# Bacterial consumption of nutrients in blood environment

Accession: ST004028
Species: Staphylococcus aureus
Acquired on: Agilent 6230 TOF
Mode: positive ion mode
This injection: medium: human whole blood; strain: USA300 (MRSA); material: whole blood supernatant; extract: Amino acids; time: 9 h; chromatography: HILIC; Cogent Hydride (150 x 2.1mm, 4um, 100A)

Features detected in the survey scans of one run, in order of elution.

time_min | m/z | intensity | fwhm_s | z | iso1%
1.62 | 302.307 | 1.8e4 | 7 | - | -
1.62 | 173.133 | 1.8e4 | 4 | - | -
1.62 | 713.092 | 1.3e4 | 17 | - | -
1.62 | 517.370 | 9.4e3 | 20 | - | -
1.62 | 199.063 | 9.3e3 | 9 | - | -
1.62 | 521.443 | 9.3e3 | 6 | - | -
1.62 | 458.072 | 8.4e3 | 5 | - | -
1.62 | 472.268 | 8.1e3 | 5 | - | -
1.62 | 798.335 | 7.5e3 | 15 | - | -
1.64 | 238.157 | 3.8e4 | 6 | - | -
1.64 | 132.134 | 3.7e4 | 7 | - | -
1.64 | 134.083 | 3.7e4 | 10 | - | -
1.64 | 227.175 | 2.0e4 | 9 | - | -
1.64 | 568.303 | 1.7e4 | 14 | - | -
1.64 | 824.223 | 1.6e4 | 18 | - | -
1.64 | 305.165 | 1.4e4 | 33 | - | -
1.64 | 879.283 | 1.4e4 | 17 | - | -
1.64 | 274.276 | 1.4e4 | 8 | - | -
1.64 | 515.415 | 1.2e4 | 12 | - | -
1.64 | 413.324 | 8.5e3 | 20 | - | -
1.64 | 152.071 | 8.2e3 | 5 | - | -
1.64 | 355.986 | 8.0e3 | 13 | - | -
1.64 | 518.350 | 6.8e3 | 5 | - | -
1.65 | 478.290 | 2.2e4 | 15 | - | -
1.65 | 365.170 | 1.6e4 | 10 | - | -
1.65 | 253.138 | 1.3e4 | 5 | - | -
1.65 | 881.359 | 1.1e4 | 11 | - | -
1.65 | 460.325 | 1.1e4 | 8 | - | -
1.65 | 92.071 | 9.7e3 | 8 | - | -
1.65 | 159.154 | 9.7e3 | 12 | - | -
1.65 | 470.109 | 9.2e3 | 57 | - | -
1.65 | 379.056 | 8.0e3 | 4 | - | -
1.67 | 236.119 | 3.2e4 | 7 | - | -
1.67 | 458.381 | 1.5e4 | 12 | - | -
1.67 | 400.132 | 1.1e4 | 11 | - | -
1.67 | 385.158 | 1.1e4 | 17 | - | -
1.67 | 235.144 | 9.8e3 | 13 | - | -
1.67 | 440.245 | 9.2e3 | 6 | - | -
1.67 | 546.294 | 9.1e3 | 21 | - | -
1.67 | 142.105 | 9.0e3 | 7 | - | -
1.69 | 215.176 | 3.3e4 | 5 | - | -
1.69 | 176.041 | 3.0e4 | 13 | - | -
1.69 | 231.104 | 2.4e4 | 12 | - | -
1.69 | 216.196 | 1.9e4 | 16 | - | -
1.69 | 317.141 | 1.8e4 | 7 | - | -
1.69 | 357.078 | 1.8e4 | 7 | - | -
1.69 | 218.156 | 1.7e4 | 19 | - | -
1.69 | 206.137 | 1.6e4 | 17 | - | -
1.69 | 503.169 | 1.5e4 | 4 | - | -
1.69 | 286.114 | 1.4e4 | 5 | - | -
1.69 | 485.191 | 1.4e4 | 4 | - | -
1.69 | 343.058 | 1.3e4 | 7 | - | -
1.69 | 240.100 | 1.1e4 | 7 | - | -
1.69 | 472.202 | 1.0e4 | 9 | - | -
1.69 | 246.095 | 9.2e3 | 4 | - | -
1.69 | 414.049 | 8.0e3 | 10 | - | -
1.69 | 623.338 | 6.7e3 | 4 | - | -
1.70 | 297.062 | 3.1e4 | 8 | - | -
1.70 | 412.049 | 2.6e4 | 16 | - | -
1.70 | 219.104 | 1.8e4 | 4 | - | -
1.70 | 303.125 | 1.8e4 | 8 | - | -
1.70 | 322.184 | 1.5e4 | 24 | - | -
1.70 | 526.432 | 1.4e4 | 16 | - | -
1.70 | 439.258 | 1.3e4 | 12 | - | -
1.70 | 137.108 | 1.3e4 | 4 | - | -
1.70 | 293.118 | 1.2e4 | 6 | - | -
1.70 | 319.245 | 1.1e4 | 19 | - | -
1.70 | 475.165 | 1.0e4 | 11 | - | -
1.70 | 385.352 | 1.0e4 | 17 | - | -
1.70 | 353.989 | 8.6e3 | 12 | - | -
1.70 | 395.359 | 8.6e3 | 14 | - | -
1.70 | 340.346 | 8.6e3 | 7 | - | -
1.70 | 310.204 | 8.4e3 | 8 | - | -
1.70 | 388.148 | 8.3e3 | 4 | - | -
1.70 | 293.174 | 7.8e3 | 7 | - | -
1.70 | 524.382 | 7.6e3 | 6 | - | -
1.70 | 377.184 | 7.2e3 | 8 | - | -
1.70 | 588.274 | 7.2e3 | 18 | - | -
1.70 | 388.261 | 7.1e3 | 8 | - | -
1.70 | 512.416 | 7.0e3 | 10 | - | -
1.72 | 175.073 | 2.6e4 | 12 | - | -
1.72 | 274.097 | 2.6e4 | 7 | - | -
1.72 | 267.016 | 2.5e4 | 4 | - | -
1.72 | 337.068 | 2.3e4 | 6 | - | -
1.72 | 356.146 | 1.7e4 | 4 | - | -
1.72 | 399.249 | 1.6e4 | 16 | - | -
1.72 | 352.120 | 1.6e4 | 10 | - | -
1.72 | 299.066 | 1.3e4 | 7 | - | -
1.72 | 777.348 | 1.2e4 | 18 | - | -
1.72 | 468.390 | 7.2e3 | 16 | - | -
1.72 | 496.414 | 6.9e3 | 13 | - | -
1.74 | 210.065 | 2.5e4 | 7 | - | -
1.74 | 477.199 | 2.3e4 | 11 | 1 | 41
1.74 | 408.180 | 2.1e4 | 6 | - | -
1.74 | 330.170 | 1.7e4 | 21 | - | -
1.74 | 421.355 | 1.1e4 | 4 | - | -
1.74 | 1087.007 | 1.0e4 | 6 | - | -
1.74 | 604.218 | 7.7e3 | 17 | - | -
1.75 | 795.422 | 1.2e4 | 22 | 1 | 51
1.75 | 517.248 | 8.2e3 | 12 | - | -
1.75 | 402.187 | 6.8e3 | 7 | - | -
1.77 | 356.258 | 1.2e4 | 7 | - | -
1.77 | 616.135 | 1.2e4 | 9 | 1 | 46
1.77 | 401.172 | 1.2e4 | 11 | - | -
1.77 | 483.272 | 6.9e3 | 11 | - | -
1.79 | 63.039 | 3.4e4 | 7 | - | -
1.79 | 490.312 | 1.4e4 | 8 | - | -
1.79 | 240.089 | 1.2e4 | 8 | - | -
1.79 | 539.342 | 1.0e4 | 17 | - | -
1.79 | 558.077 | 6.9e3 | 9 | - | -
1.80 | 776.346 | 2.5e4 | 17 | - | -
1.80 | 540.317 | 1.0e4 | 11 | - | -
1.80 | 462.206 | 1.0e4 | 7 | - | -
1.80 | 556.267 | 9.6e3 | 19 | - | -
1.80 | 398.213 | 6.8e3 | 7 | - | -
1.80 | 586.266 | 6.7e3 | 24 | - | -
1.82 | 555.182 | 1.2e4 | 6 | - | -
1.82 | 520.427 | 1.1e4 | 17 | 1 | 43
1.82 | 541.235 | 8.7e3 | 12 | - | -
1.82 | 441.125 | 8.2e3 | 5 | - | -
1.82 | 395.349 | 7.6e3 | 5 | - | -
1.82 | 750.539 | 7.1e3 | 20 | - | -
1.84 | 276.135 | 2.6e4 | 7 | - | -
1.84 | 365.163 | 1.5e4 | 7 | 1 | 39
1.84 | 428.146 | 1.1e4 | 4 | - | -
1.84 | 79.045 | 9.1e3 | 7 | - | -
1.84 | 764.523 | 9.0e3 | 12 | 1 | 60
1.84 | 554.204 | 6.8e3 | 19 | - | -
1.85 | 425.166 | 1.6e4 | 8 | - | -
1.85 | 322.174 | 1.4e4 | 5 | - | -
1.85 | 108.073 | 1.0e4 | 5 | - | -
1.85 | 811.131 | 8.6e3 | 9 | - | -
1.85 | 524.372 | 8.1e3 | 6 | - | -
1.85 | 766.532 | 7.9e3 | 19 | - | -
1.87 | 592.113 | 3.0e4 | 8 | 1 | 25
1.87 | 614.126 | 2.4e4 | 29 | 1 | 35
1.87 | 458.375 | 1.3e4 | 13 | - | -
1.87 | 467.111 | 1.0e4 | 5 | - | -
1.87 | 789.151 | 9.5e3 | 6 | - | -
1.87 | 594.242 | 7.2e3 | 4 | - | -
1.87 | 407.331 | 7.0e3 | 5 | - | -
1.87 | 486.254 | 6.9e3 | 6 | - | -
1.89 | 519.333 | 3.5e4 | 10 | - | -
1.89 | 397.214 | 1.7e4 | 8 | - | -
1.89 | 553.182 | 1.6e4 | 9 | - | -
1.89 | 396.082 | 1.5e4 | 10 | - | -
1.89 | 849.287 | 1.4e4 | 10 | 1 | 42
1.89 | 871.265 | 1.2e4 | 11 | - | -
1.89 | 724.505 | 9.1e3 | 19 | - | -
1.89 | 558.073 | 8.4e3 | 27 | - | -
1.90 | 471.105 | 3.5e4 | 10 | - | -
1.90 | 468.107 | 2.6e4 | 10 | - | -
1.90 | 412.044 | 2.1e4 | 10 | - | -
1.90 | 740.522 | 1.2e4 | 10 | 1 | 56
1.90 | 854.310 | 7.8e3 | 25 | - | -
1.90 | 664.451 | 7.8e3 | 14 | - | -
1.92 | 217.092 | 3.4e4 | 7 | - | -
1.92 | 411.180 | 3.0e4 | 10 | - | -
1.92 | 148.098 | 2.1e4 | 5 | - | -
1.92 | 75.089 | 2.0e4 | 16 | - | -
1.92 | 454.123 | 8.1e3 | 7 | - | -
1.92 | 392.289 | 8.1e3 | 13 | - | -
1.92 | 295.207 | 8.0e3 | 8 | - | -
1.92 | 742.534 | 7.1e3 | 8 | - | -
1.92 | 466.345 | 6.9e3 | 6 | - | -
1.94 | 657.273 | 2.2e4 | 27 | 1 | 37
1.94 | 674.230 | 1.8e4 | 14 | 1 | 37
1.94 | 424.140 | 1.3e4 | 11 | - | -
1.94 | 909.416 | 9.0e3 | 11 | - | -
1.97 | 408.168 | 2.5e4 | 5 | - | -
1.97 | 159.110 | 1.6e4 | 7 | - | -
1.97 | 180.088 | 1.5e4 | 5 | - | -
1.97 | 723.488 | 1.2e4 | 21 | - | -
1.97 | 453.201 | 1.0e4 | 5 | - | -
1.97 | 561.220 | 1.0e4 | 7 | - | -
1.97 | 587.278 | 9.6e3 | 214 | - | -
1.97 | 342.312 | 7.0e3 | 7 | - | -
1.97 | 679.252 | 6.9e3 | 11 | - | -
1.99 | 294.198 | 3.7e4 | 5 | - | -
1.99 | 57.010 | 3.3e4 | 5 | - | -
1.99 | 244.082 | 2.6e4 | 5 | - | -
1.99 | 262.170 | 2.5e4 | 5 | - | -
1.99 | 394.344 | 2.4e4 | 5 | - | -
1.99 | 199.096 | 2.4e4 | 5 | - | -
1.99 | 144.970 | 2.0e4 | 5 | - | -
1.99 | 328.276 | 1.9e4 | 5 | - | -
1.99 | 427.195 | 1.6e4 | 8 | 1 | 33
1.99 | 487.354 | 1.5e4 | 17 | - | -
1.99 | 438.370 | 1.4e4 | 5 | 1 | 33
1.99 | 421.343 | 1.3e4 | 5 | 1 | 44
1.99 | 430.235 | 1.2e4 | 5 | - | -
1.99 | 624.330 | 1.1e4 | 9 | - | -
1.99 | 305.156 | 1.1e4 | 5 | - | -
1.99 | 310.193 | 9.2e3 | 5 | - | -
1.99 | 524.374 | 8.0e3 | 7 | - | -
1.99 | 541.230 | 7.9e3 | 7 | - | -
1.99 | 380.328 | 7.6e3 | 5 | - | -
1.99 | 378.319 | 6.6e3 | 5 | - | -
2.00 | 519.329 | 3.9e4 | 7 | 1 | 50
2.00 | 391.282 | 2.4e4 | 5 | - | -
2.00 | 670.199 | 1.5e4 | 32 | - | -
2.00 | 672.197 | 1.2e4 | 26 | 1 | 45
2.00 | 515.409 | 8.2e3 | 17 | - | -
2.02 | 135.096 | 3.5e4 | 5 | - | -
2.02 | 276.127 | 2.6e4 | 5 | - | -
2.02 | 489.203 | 2.4e4 | 5 | - | -
2.02 | 354.215 | 2.1e4 | 5 | - | -
2.02 | 516.238 | 1.6e4 | 5 | 1 | 50
2.02 | 616.131 | 1.5e4 | 29 | - | -
2.02 | 350.317 | 1.5e4 | 5 | - | -
2.02 | 497.279 | 1.5e4 | 9 | - | -
2.02 | 365.157 | 1.4e4 | 5 | - | -
2.02 | 322.173 | 1.4e4 | 5 | - | -
2.02 | 398.365 | 1.2e4 | 5 | - | -
2.02 | 546.287 | 1.2e4 | 14 | - | -
2.02 | 565.566 | 9.5e3 | 7 | - | -
2.02 | 599.399 | 8.4e3 | 7 | - | -
2.02 | 518.253 | 7.6e3 | 6 | - | -
2.04 | 448.247 | 1.8e4 | 7 | - | -
2.04 | 485.252 | 1.4e4 | 7 | - | -
2.04 | 441.126 | 1.1e4 | 7 | - | -
2.04 | 462.205 | 8.3e3 | 7 | - | -
2.05 | 594.243 | 1.6e4 | 9 | 1 | 33
2.05 | 399.245 | 1.3e4 | 7 | - | -
2.05 | 108.081 | 8.6e3 | 18 | - | -
2.05 | 206.138 | 7.5e3 | 10 | - | -
2.07 | 490.310 | 9.9e3 | 9 | - | -
2.07 | 591.253 | 7.1e3 | 9 | - | -
2.07 | 239.149 | 6.9e3 | 7 | - | -
2.09 | 86.058 | 1.6e4 | 8 | - | -
2.09 | 492.191 | 1.0e4 | 8 | - | -
2.09 | 524.298 | 7.1e3 | 12 | - | -
2.10 | 356.067 | 2.9e4 | 6 | - | -
2.10 | 175.004 | 9.8e3 | 10 | - | -
2.10 | 378.048 | 6.8e3 | 8 | - | -
2.12 | 266.199 | 2.5e4 | 7 | - | -
2.12 | 104.071 | 1.8e4 | 13 | - | -
2.12 | 218.110 | 9.0e3 | 5 | - | -
2.12 | 388.255 | 6.6e3 | 11 | - | -
2.14 | 123.088 | 2.8e4 | 6 | - | -
2.14 | 196.094 | 2.7e4 | 8 | - | -
2.14 | 553.102 | 1.4e4 | 9 | - | -
2.14 | 458.377 | 1.2e4 | 186 | - | -
2.14 | 811.132 | 7.8e3 | 15 | - | -
2.14 | 728.155 | 7.4e3 | 7 | - | -
2.14 | 789.153 | 7.1e3 | 8 | - | -
2.15 | 592.117 | 2.8e4 | 13 | 1 | 19
2.15 | 236.119 | 2.3e4 | 6 | - | -
2.15 | 271.098 | 1.7e4 | 8 | - | -
2.15 | 201.160 | 8.0e3 | 8 | - | -
2.17 | 257.110 | 1.3e4 | 9 | - | -
2.19 | 394.152 | 2.4e4 | 21 | - | -
2.19 | 453.214 | 9.4e3 | 12 | - | -
2.19 | 260.171 | 7.8e3 | 16 | - | -
2.20 | 539.212 | 3.6e4 | 12 | 1 | 35
2.20 | 220.027 | 2.7e4 | 13 | - | -
2.20 | 203.070 | 2.4e4 | 14 | - | -
2.20 | 455.150 | 1.9e4 | 9 | - | -
2.20 | 135.101 | 1.5e4 | 4 | - | -
2.20 | 187.042 | 1.5e4 | 13 | - | -
2.20 | 358.984 | 1.3e4 | 191 | - | -
2.20 | 352.119 | 1.2e4 | 11 | - | -
2.20 | 558.379 | 1.1e4 | 5 | - | -
2.20 | 353.990 | 9.0e3 | 88 | - | -
2.20 | 188.129 | 7.7e3 | 6 | - | -
2.20 | 433.038 | 7.0e3 | 12 | - | -
2.20 | 282.152 | 6.7e3 | 6 | - | -
2.22 | 172.122 | 3.5e4 | 14 | - | -
2.22 | 269.101 | 3.4e4 | 14 | - | -
2.22 | 145.025 | 3.2e4 | 13 | - | -
2.22 | 116.069 | 3.1e4 | 84 | - | -
2.22 | 181.041 | 2.6e4 | 14 | - | -
2.22 | 256.088 | 2.5e4 | 12 | - | -
2.22 | 186.058 | 2.5e4 | 14 | - | -
2.22 | 448.251 | 1.9e4 | 5 | - | -
2.22 | 236.005 | 1.5e4 | 12 | - | -
2.22 | 261.055 | 1.4e4 | 14 | - | -
2.22 | 161.134 | 1.3e4 | 103 | - | -
2.22 | 239.075 | 1.2e4 | 11 | - | -
2.22 | 169.099 | 9.2e3 | 12 | - | -
2.22 | 693.316 | 8.7e3 | 8 | - | -
2.22 | 205.091 | 8.1e3 | 23 | - | -
2.22 | 173.119 | 7.2e3 | 8 | - | -
2.22 | 299.060 | 7.1e3 | 7 | - | -
2.22 | 244.192 | 7.0e3 | 20 | - | -
2.24 | 297.063 | 3.7e4 | 10 | - | -
2.24 | 217.091 | 3.6e4 | 14 | - | -
2.24 | 173.058 | 1.8e4 | 11 | - | -
2.24 | 218.156 | 1.8e4 | 108 | - | -
2.24 | 177.145 | 1.6e4 | 9 | - | -
2.24 | 80.973 | 1.4e4 | 13 | - | -
2.24 | 348.148 | 1.0e4 | 6 | - | -
2.24 | 206.141 | 9.5e3 | 8 | - | -
2.24 | 280.142 | 8.1e3 | 20 | - | -
2.24 | 515.416 | 7.7e3 | 10 | - | -
2.24 | 222.106 | 7.6e3 | 5 | - | -
2.24 | 270.108 | 7.2e3 | 11 | - | -
2.24 | 278.071 | 6.7e3 | 16 | - | -
2.25 | 200.065 | 3.2e4 | 12 | - | -
2.25 | 153.103 | 2.3e4 | 8 | - | -
2.25 | 171.043 | 2.1e4 | 13 | - | -
2.25 | 599.404 | 1.6e4 | 17 | - | -
2.25 | 427.222 | 1.5e4 | 12 | - | -
2.25 | 589.467 | 1.0e4 | 10 | - | -
2.25 | 145.099 | 8.9e3 | 7 | - | -
2.25 | 469.121 | 8.6e3 | 13 | - | -
2.25 | 219.103 | 7.1e3 | 11 | - | -
2.27 | 185.095 | 2.3e4 | 11 | - | -
2.27 | 518.261 | 1.0e4 | 12 | - | -
2.27 | 794.323 | 1.0e4 | 208 | - | -
2.27 | 235.146 | 9.2e3 | 8 | - | -
2.27 | 112.999 | 8.1e3 | 29 | - | -
2.27 | 501.376 | 7.1e3 | 22 | - | -
2.29 | 356.070 | 2.1e4 | 7 | - | -
2.29 | 393.223 | 1.3e4 | 9 | - | -
2.29 | 300.207 | 1.0e4 | 197 | - | -
2.29 | 419.194 | 8.6e3 | 9 | - | -
2.29 | 344.231 | 8.2e3 | 18 | - | -
2.29 | 295.214 | 8.0e3 | 19 | - | -
2.29 | 539.340 | 6.6e3 | 16 | - | -
2.30 | 235.025 | 3.4e4 | 25 | - | -
2.30 | 533.252 | 2.8e4 | 7 | - | -
2.30 | 335.090 | 1.8e4 | 9 | - | -
2.30 | 369.249 | 8.5e3 | 21 | - | -
2.30 | 651.449 | 8.2e3 | 21 | - | -
2.32 | 482.277 | 2.4e4 | 18 | 1 | 32
2.32 | 236.121 | 1.4e4 | 9 | - | -
2.32 | 380.138 | 1.2e4 | 8 | - | -
2.32 | 595.347 | 8.0e3 | 7 | - | -
2.32 | 572.280 | 7.5e3 | 9 | - | -
2.32 | 296.130 | 6.6e3 | 10 | - | -
2.34 | 520.388 | 1.7e4 | 7 | 1 | 43
2.34 | 474.378 | 1.4e4 | 8 | - | -
2.34 | 400.333 | 1.3e4 | 23 | - | -
2.34 | 311.045 | 1.2e4 | 8 | - | -
2.34 | 181.106 | 9.4e3 | 19 | - | -
2.34 | 372.261 | 9.0e3 | 15 | - | -
2.34 | 295.212 | 7.8e3 | 9 | - | -
2.35 | 175.004 | 2.3e4 | 9 | - | -
2.35 | 522.369 | 1.1e4 | 11 | - | -
2.35 | 211.134 | 9.7e3 | 5 | - | -
2.35 | 523.202 | 9.3e3 | 8 | - | -
2.35 | 381.198 | 6.8e3 | 8 | - | -
2.37 | 393.156 | 9.9e3 | 7 | - | -
2.37 | 540.326 | 9.2e3 | 10 | - | -
2.39 | 553.303 | 1.9e4 | 11 | 1 | 34
2.39 | 284.047 | 9.9e3 | 5 | - | -
2.39 | 202.088 | 6.9e3 | 7 | - | -
2.40 | 507.038 | 1.1e4 | 5 | - | -
2.40 | 387.158 | 1.1e4 | 10 | - | -
2.40 | 490.277 | 8.7e3 | 6 | - | -
2.40 | 293.181 | 7.0e3 | 18 | - | -
2.42 | 323.063 | 2.0e4 | 10 | - | -
2.42 | 400.330 | 1.1e4 | 10 | - | -
2.42 | 512.159 | 7.9e3 | 7 | - | -
2.42 | 245.121 | 7.5e3 | 7 | - | -
2.44 | 208.079 | 8.4e3 | 8 | - | -
2.44 | 523.052 | 8.0e3 | 5 | - | -
2.44 | 414.044 | 7.1e3 | 41 | - | -
2.45 | 224.001 | 3.5e4 | 9 | - | -
2.45 | 83.060 | 2.8e4 | 124 | - | -
2.45 | 376.056 | 1.4e4 | 6 | - | -
2.45 | 472.112 | 1.2e4 | 125 | - | -
2.45 | 189.034 | 1.1e4 | 8 | - | -
2.45 | 398.038 | 1.0e4 | 6 | - | -
2.45 | 128.019 | 9.2e3 | 7 | - | -
2.45 | 469.115 | 8.5e3 | 96 | - | -
2.45 | 371.000 | 8.4e3 | 6 | - | -
2.45 | 253.038 | 7.8e3 | 6 | - | -
2.45 | 259.189 | 7.5e3 | 10 | - | -
2.45 | 381.204 | 7.4e3 | 5 | - | -
2.45 | 245.984 | 7.3e3 | 5 | - | -
2.47 | 145.098 | 1.4e4 | 9 | - | -
2.47 | 356.116 | 1.1e4 | 12 | - | -
2.47 | 163.979 | 1.0e4 | 10 | - | -
2.47 | 173.119 | 7.5e3 | 5 | - | -
2.47 | 359.107 | 7.2e3 | 4 | - | -
2.47 | 273.022 | 6.9e3 | 5 | - | -
2.49 | 107.104 | 3.0e4 | 97 | - | -
2.49 | 172.125 | 2.7e4 | 101 | - | -
2.49 | 131.108 | 2.5e4 | 107 | - | -
2.49 | 85.080 | 1.6e4 | 188 | - | -
2.49 | 322.191 | 1.3e4 | 123 | - | -
2.49 | 235.147 | 9.9e3 | 16 | - | -
2.49 | 360.981 | 9.6e3 | 184 | - | -
2.49 | 468.391 | 9.5e3 | 41 | - | -
2.49 | 70.065 | 9.0e3 | 113 | - | -
2.49 | 405.117 | 7.9e3 | 4 | - | -
2.49 | 471.214 | 7.8e3 | 29 | - | -
2.49 | 241.102 | 6.6e3 | 26 | - | -
2.50 | 258.112 | 3.5e4 | 10 | - | -
2.50 | 73.067 | 3.2e4 | 104 | - | -
2.50 | 181.042 | 1.8e4 | 28 | - | -
2.50 | 349.156 | 1.8e4 | 9 | - | -
2.50 | 177.148 | 1.6e4 | 82 | - | -
2.50 | 149.113 | 1.5e4 | 20 | - | -
2.50 | 497.213 | 9.4e3 | 30 | - | -
2.50 | 71.051 | 8.2e3 | 87 | - | -
2.50 | 519.338 | 7.1e3 | 6 | - | -
2.52 | 185.095 | 2.1e4 | 9 | - | -
